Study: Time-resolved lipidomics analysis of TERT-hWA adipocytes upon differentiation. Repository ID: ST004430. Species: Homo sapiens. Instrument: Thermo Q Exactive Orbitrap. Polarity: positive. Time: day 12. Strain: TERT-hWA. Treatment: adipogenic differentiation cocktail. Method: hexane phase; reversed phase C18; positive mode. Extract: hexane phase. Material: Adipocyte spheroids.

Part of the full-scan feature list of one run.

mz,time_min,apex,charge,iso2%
311.2572,19.49,1.1e5,-,-
857.6370,19.54,2.6e5,1,-
573.4871,19.54,1.1e5,-,-
270.2794,19.54,1.1e5,-,-
263.0813,19.54,8.5e4,-,-
252.1804,19.54,7.4e4,-,-
495.4399,19.58,1.4e5,-,-
956.8654,19.58,1.2e5,-,-
433.3314,19.58,8.7e4,-,-
910.7857,19.63,2.6e5,-,-
582.5104,19.63,2.3e5,-,-
453.3253,19.63,2.0e5,-,-
876.7165,19.63,1.3e5,-,-
556.4941,19.63,1.0e5,-,-
974.8099,19.63,9.7e4,-,-
571.4604,19.63,9.3e4,-,-
344.1042,19.63,8.4e4,-,-
846.8213,19.67,3.1e5,-,-
789.6362,19.67,2.2e5,1,-
881.6979,19.67,2.0e5,1,-
944.8573,19.67,7.5e4,-,-
414.3129,19.72,1.4e5,-,-
957.8689,19.72,1.0e5,-,-
428.1981,19.72,1.0e5,-,-
638.6569,19.72,7.2e4,-,-
943.7156,19.76,2.3e5,1,-
692.8347,19.76,2.0e5,-,-
560.4226,19.76,9.3e4,-,-
366.2637,19.76,7.9e4,-,-
252.9970,19.76,7.8e4,-,-
772.2727,19.76,7.7e4,-,-
441.7878,19.76,7.5e4,-,-
313.2353,19.76,7.2e4,-,-
919.8521,19.81,1.5e5,-,-
778.7311,19.81,1.4e5,-,-
907.6990,19.81,1.3e5,-,-
546.8307,19.81,1.2e5,-,-
982.8779,19.81,1.2e5,-,-
374.0629,19.81,8.8e4,-,-
340.9287,19.81,8.5e4,-,-
771.6500,19.81,8.5e4,-,-
558.8573,19.81,8.4e4,-,-
406.2795,19.81,8.3e4,-,-
335.2211,19.81,7.4e4,-,-
479.3927,19.81,6.9e4,-,-
295.2111,19.81,6.6e4,-,-
274.1644,19.81,5.4e4,-,-
492.4049,19.85,3.2e5,1,-
702.8644,19.85,2.0e5,-,-
464.3733,19.85,1.7e5,-,-
834.8370,19.85,1.3e5,-,-
787.6775,19.85,1.3e5,-,-
490.8690,19.85,1.2e5,-,-
480.8407,19.85,1.1e5,-,-
274.8810,19.85,7.5e4,-,-
685.4374,19.85,6.4e4,-,-
797.6642,19.90,3.7e5,1,-
335.1250,19.90,3.1e5,-,-
823.6802,19.90,3.0e5,1,-
284.9099,19.90,2.5e5,-,-
354.8942,19.90,1.9e5,-,-
358.2009,19.90,1.9e5,-,-
891.7399,19.90,1.9e5,1,-
917.6979,19.90,1.8e5,1,-
342.8685,19.90,1.6e5,-,-
478.8435,19.90,1.5e5,-,-
515.8913,19.90,1.2e5,-,-
429.2400,19.90,1.2e5,-,-
437.8752,19.90,1.2e5,-,-
682.8073,19.90,1.1e5,-,-
344.8655,19.90,1.1e5,-,-
351.5774,19.90,1.0e5,-,-
369.8873,19.90,9.8e4,-,-
416.3731,19.90,9.7e4,-,-
372.0658,19.90,9.5e4,-,-
309.2037,19.90,9.5e4,-,-
363.2520,19.90,8.9e4,-,-
298.3466,19.90,8.7e4,-,-
286.9071,19.90,8.7e4,-,-
284.9931,19.90,7.8e4,-,-
548.8280,19.90,7.7e4,-,-
281.1732,19.90,7.7e4,-,-
322.1859,19.90,7.7e4,-,-
475.4146,19.90,7.5e4,-,-
978.8481,19.90,7.5e4,-,-
358.2502,19.90,7.4e4,-,-
261.2422,19.90,7.2e4,-,-
641.8381,19.90,6.9e4,-,-
470.2455,19.90,5.9e4,-,-
566.8886,19.94,4.0e5,-,-
488.8724,19.94,4.0e5,-,-
556.8599,19.94,3.1e5,-,-
383.2038,19.94,2.7e5,-,-
624.8478,19.94,2.3e5,-,-
955.7723,19.94,2.2e5,1,-
299.1100,19.94,1.8e5,-,-
410.8560,19.94,1.8e5,-,-
379.9162,19.94,1.7e5,-,-
412.8531,19.94,1.3e5,-,-
255.0585,19.94,1.2e5,-,-
